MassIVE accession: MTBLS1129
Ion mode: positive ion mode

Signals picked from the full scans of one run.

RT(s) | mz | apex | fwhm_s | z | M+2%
146 | 321.130 | 3.4e3 | 2 | - | -
146 | 283.175 | 1.7e4 | 2 | - | -
146 | 126.994 | 5.1e3 | 2 | - | -
146 | 314.207 | 4.6e3 | 2 | - | -
146 | 157.089 | 4.0e3 | 2 | - | -
147 | 218.974 | 4.6e3 | 5 | - | -
147 | 195.965 | 3.7e3 | 5 | - | -
147 | 377.654 | 3.3e3 | 1 | - | -
147 | 272.936 | 6.9e3 | 4 | - | -
147 | 236.999 | 4.8e3 | 5 | - | -
147 | 316.212 | 1.7e4 | 2 | 1 | -
147 | 343.200 | 3.9e3 | 3 | - | -
147 | 211.144 | 3.8e3 | 2 | - | -
148 | 126.991 | 5.1e3 | 11 | - | -
148 | 257.979 | 4.8e3 | 2 | - | -
148 | 70.013 | 5.4e3 | 94 | - | -
148 | 255.010 | 3.3e3 | 9 | - | -
148 | 179.154 | 3.2e3 | 2 | - | -
148 | 434.875 | 7.7e3 | 2 | 3 | -
148 | 346.231 | 4.9e3 | 2 | - | -
148 | 651.804 | 4.4e3 | 2 | 1 | -
148 | 130.158 | 3.2e3 | 4 | - | -
149 | 425.736 | 8.7e3 | 2 | 2 | -
149 | 272.933 | 6.8e3 | 8 | - | -
149 | 459.226 | 6.3e3 | 2 | - | -
149 | 259.110 | 5.6e3 | 2 | - | -
149 | 250.074 | 4.6e3 | 3 | - | -
149 | 470.720 | 4.6e3 | 2 | - | -
149 | 458.553 | 1.9e4 | 2 | 3 | -
149 | 197.173 | 1.0e4 | 50 | - | -
149 | 471.205 | 9.0e3 | 2 | 3 | -
149 | 687.324 | 7.4e3 | 2 | 2 | -
149 | 353.653 | 3.7e3 | 2 | - | -
149 | 301.119 | 6.3e3 | 4 | - | -
149 | 477.560 | 4.1e3 | 2 | - | -
149 | 494.629 | 3.5e3 | 2 | 3 | -
149 | 384.771 | 4.9e3 | 2 | 2 | -
149 | 371.223 | 4.3e3 | 3 | - | -
149 | 542.954 | 3.1e3 | 2 | 3 | -
150 | 265.156 | 1.0e4 | 2 | - | -
150 | 174.023 | 9.1e3 | 2 | - | -
150 | 263.138 | 9.1e3 | 2 | - | -
150 | 286.175 | 5.1e3 | 2 | - | -
150 | 454.249 | 1.9e4 | 1 | 2 | -
150 | 128.019 | 1.5e4 | 188 | - | -
150 | 230.104 | 1.1e4 | 1 | - | -
150 | 273.159 | 5.3e3 | 3 | - | -
150 | 257.979 | 5.1e3 | 4 | - | -
150 | 208.097 | 1.4e4 | 2 | - | -
150 | 155.535 | 8.7e3 | 2 | - | -
150 | 276.082 | 8.1e3 | 2 | - | -
150 | 257.184 | 6.9e3 | 2 | - | -
150 | 147.035 | 4.3e3 | 15 | - | -
150 | 220.026 | 3.6e3 | 4 | - | -
151 | 344.182 | 1.3e4 | 2 | - | -
151 | 247.144 | 8.9e3 | 2 | - | -
151 | 210.054 | 5.6e3 | 2 | - | -
151 | 338.056 | 5.0e3 | 2 | - | -
151 | 351.083 | 3.8e3 | 2 | - | -
151 | 198.939 | 1.8e4 | 1 | - | -
151 | 285.101 | 1.4e4 | 2 | - | -
151 | 188.919 | 1.4e4 | 1 | - | -
151 | 318.877 | 1.4e4 | 2 | - | -
151 | 205.094 | 1.2e4 | 2 | - | -
151 | 194.153 | 1.2e4 | 72 | - | -
151 | 136.075 | 1.1e4 | 2 | - | -
151 | 273.953 | 1.1e4 | 11 | - | -
151 | 231.907 | 1.1e4 | 25 | - | -
151 | 91.053 | 7.8e3 | 1 | - | -
151 | 100.111 | 7.7e3 | 1 | - | -
151 | 280.095 | 7.6e3 | 2 | - | -
151 | 77.038 | 7.4e3 | 2 | - | -
151 | 585.373 | 6.3e3 | 2 | - | -
151 | 167.549 | 5.2e3 | 104 | - | -
151 | 267.169 | 5.0e3 | 6 | - | -
152 | 364.221 | 1.8e4 | 2 | 2 | -
152 | 202.013 | 4.8e3 | 95 | - | -
152 | 402.414 | 3.2e3 | 2 | - | -
152 | 176.073 | 3.2e3 | 2 | - | -
152 | 392.681 | 1.9e4 | 2 | - | -
152 | 120.081 | 1.5e4 | 3 | 1 | -
152 | 392.931 | 1.5e4 | 2 | - | -
152 | 260.073 | 1.2e4 | 2 | - | -
152 | 174.077 | 8.3e3 | 2 | - | -
152 | 393.178 | 6.6e3 | 2 | - | -
152 | 517.909 | 5.9e3 | 1 | - | -
152 | 535.882 | 5.0e3 | 2 | 3 | -
152 | 176.555 | 4.3e3 | 75 | - | -
152 | 402.166 | 4.3e3 | 2 | 2 | -
152 | 563.606 | 3.7e3 | 2 | - | -
152 | 166.086 | 2.0e4 | 3 | - | -
152 | 765.373 | 1.7e4 | 2 | 2 | -
152 | 151.035 | 6.7e3 | 37 | - | -
152 | 333.076 | 5.4e3 | 4 | - | -
152 | 784.343 | 4.8e3 | 2 | 2 | -
152 | 236.070 | 3.9e3 | 6 | - | -
153 | 191.154 | 1.1e4 | 2 | - | -
153 | 396.875 | 8.5e3 | 2 | - | -
153 | 327.073 | 7.8e3 | 2 | - | -
153 | 329.071 | 4.0e3 | 1 | - | -
